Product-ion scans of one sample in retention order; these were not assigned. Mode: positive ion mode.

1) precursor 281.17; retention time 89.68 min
149.1384	0.127
151.0424	0.193
205.0852	0.227
206.1699	0.478
207.1093	1.000
263.3275	0.108
264.2617	0.045

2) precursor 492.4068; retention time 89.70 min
265.1784	0.203
270.3398	0.907
271.3142	0.273
292.3058	0.237
294.2690	0.195
310.2739	0.199
342.9066	0.460
354.0697	0.249
364.2924	0.240
366.4332	0.372
373.2874	0.223
389.2584	0.248
410.2038	0.326
432.3659	0.472
433.3714	0.288
434.3927	0.768
436.3696	0.480
447.2959	1.000
457.5058	0.208
466.5156	0.239
475.5638	0.736
484.0154	0.880

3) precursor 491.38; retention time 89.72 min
189.2051	0.191
243.1756	0.251
245.2705	0.290
287.1003	0.174
329.1818	0.117
334.0940	0.171
354.7484	0.238
377.0932	0.102
379.2328	0.554
406.1536	0.209
431.0234	0.334
431.6762	0.138
432.9470	0.163
434.2011	0.150
435.3083	0.828
447.3376	0.231
448.1526	0.215
449.2628	0.214
454.9835	0.413
473.3722	1.000
474.2088	0.334
483.5383	0.160

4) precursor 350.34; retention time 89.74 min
90.9653	0.179
137.1176	0.077
150.0305	0.117
196.1838	0.187
236.0522	0.222
265.2574	0.383
268.1880	0.306
273.7585	0.140
290.1726	0.117
292.1612	0.103
309.1528	0.432
332.2410	1.000
333.3738	0.878
341.7050	0.085

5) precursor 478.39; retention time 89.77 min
167.9939	0.086
263.9005	0.041
304.9051	0.193
322.9149	0.223
360.8400	0.261
419.8531	1.000

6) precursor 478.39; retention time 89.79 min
201.0521	0.070
238.1736	0.090
250.1017	0.074
292.1342	0.104
367.2372	0.090
391.3163	0.074
393.3745	0.098
415.3503	0.063
417.9922	0.097
419.3936	0.119
421.2023	0.159
422.3357	0.109
423.3918	0.065
433.4582	0.329
435.2172	0.107
443.3757	0.143
446.2451	0.118
447.4886	0.080
460.3252	0.798
461.2291	1.000
462.4203	0.125
469.1554	0.166

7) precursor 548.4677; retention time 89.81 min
217.1803	0.055
305.3109	0.069
311.3148	0.056
328.3382	0.059
345.2949	0.099
349.3499	0.068
371.2157	0.068
379.3875	0.135
418.3253	0.134
436.2771	0.052
437.2762	0.068
461.2817	0.053
462.3486	0.064
477.5335	0.061
485.3250	0.084
488.8388	0.090
489.4577	0.088
490.8047	0.078
496.0203	0.070
521.8320	0.127
530.5506	1.000
531.7211	0.427

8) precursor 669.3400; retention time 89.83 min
206.9836	0.052
277.3306	0.065
283.2525	0.418
295.3038	1.000
340.1120	0.210
367.3532	0.050
369.3959	0.104
407.2295	0.048
413.4030	0.079
436.2561	0.072
539.7762	0.163
550.7339	0.201
552.6808	0.220
606.9045	0.056
609.7740	0.108
611.1457	0.053
632.9205	0.054
634.0030	0.069
634.8784	0.061
651.1710	0.244
651.7762	0.247
652.4709	0.673

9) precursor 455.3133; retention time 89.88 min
171.1804	0.066
212.1555	0.054
227.1758	0.064
283.1154	0.292
300.3076	0.107
315.2379	0.331
321.2507	0.082
329.2983	0.147
341.1080	0.078
343.2534	0.072
353.2661	0.072
361.2156	0.154
370.2498	0.237
371.2136	0.914
395.2938	0.317
397.3238	0.362
400.2271	0.057
419.3602	0.154
420.2653	0.088
437.3936	1.000
438.3889	0.279
439.3331	0.085

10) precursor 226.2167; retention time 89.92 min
58.0632	0.243
122.0571	0.045
123.1187	0.196
138.0982	0.139
140.1760	0.563
151.0797	0.191
166.1264	1.000
167.0945	0.431
168.1684	0.193
180.1878	0.940
181.2119	0.056
184.1594	0.076
185.0915	0.684
189.9904	0.068
191.2270	0.043
191.8511	0.127
193.1260	0.264
194.1992	0.049
209.2090	0.981

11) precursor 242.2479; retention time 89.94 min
86.1157	0.048
100.0978	0.135
101.1223	0.763
123.1016	0.052
143.1441	1.000
158.0181	0.051
180.9919	0.118
181.9892	0.891
183.1854	0.237
196.1465	0.559
196.9675	0.052
200.0993	0.051
224.1516	0.152

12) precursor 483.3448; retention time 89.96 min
151.1027	0.110
170.1483	0.076
179.1614	0.072
227.2122	0.253
321.3922	0.070
329.2108	0.232
330.1829	0.078
343.1875	0.261
365.3813	0.100
369.7630	0.066
395.3746	0.070
399.0147	0.155
423.3895	0.304
425.4429	0.129
431.1622	0.080
441.4819	0.126
447.3109	0.071
455.3763	0.093
465.3498	0.733
466.3882	1.000
467.4142	0.160
474.8660	0.203

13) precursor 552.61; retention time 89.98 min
270.2456	0.149
296.3235	0.594
300.3538	0.096
352.4292	0.161
494.3292	0.044
495.2999	0.050
496.3760	0.060
534.6263	1.000
535.6548	0.534

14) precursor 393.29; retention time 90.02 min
72.1023	0.172
113.0936	0.327
114.1544	0.153
115.1153	0.065
149.0652	1.000
150.0975	0.694
150.9449	0.400
155.0652	0.231
166.9406	0.246
168.0828	0.166
169.1367	0.114
196.1658	0.078
261.2103	0.067
262.0025	0.106
263.0661	0.130
279.2168	0.167
280.2679	0.818
281.1721	0.957
333.1950	0.095
335.0364	0.225
375.3466	0.367
376.2589	0.494

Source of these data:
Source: Homo sapiens
Mass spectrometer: LTQ Orbitrap Velos
Sample: time: 36 h; material: primary human microvascular endothelial cells; method: lipidomics, positive mode, HSS T3 column, LTQ Orbitrap Velos; treatment: mock infection; extract: MPLEx chloroform phase (lipids)
Title: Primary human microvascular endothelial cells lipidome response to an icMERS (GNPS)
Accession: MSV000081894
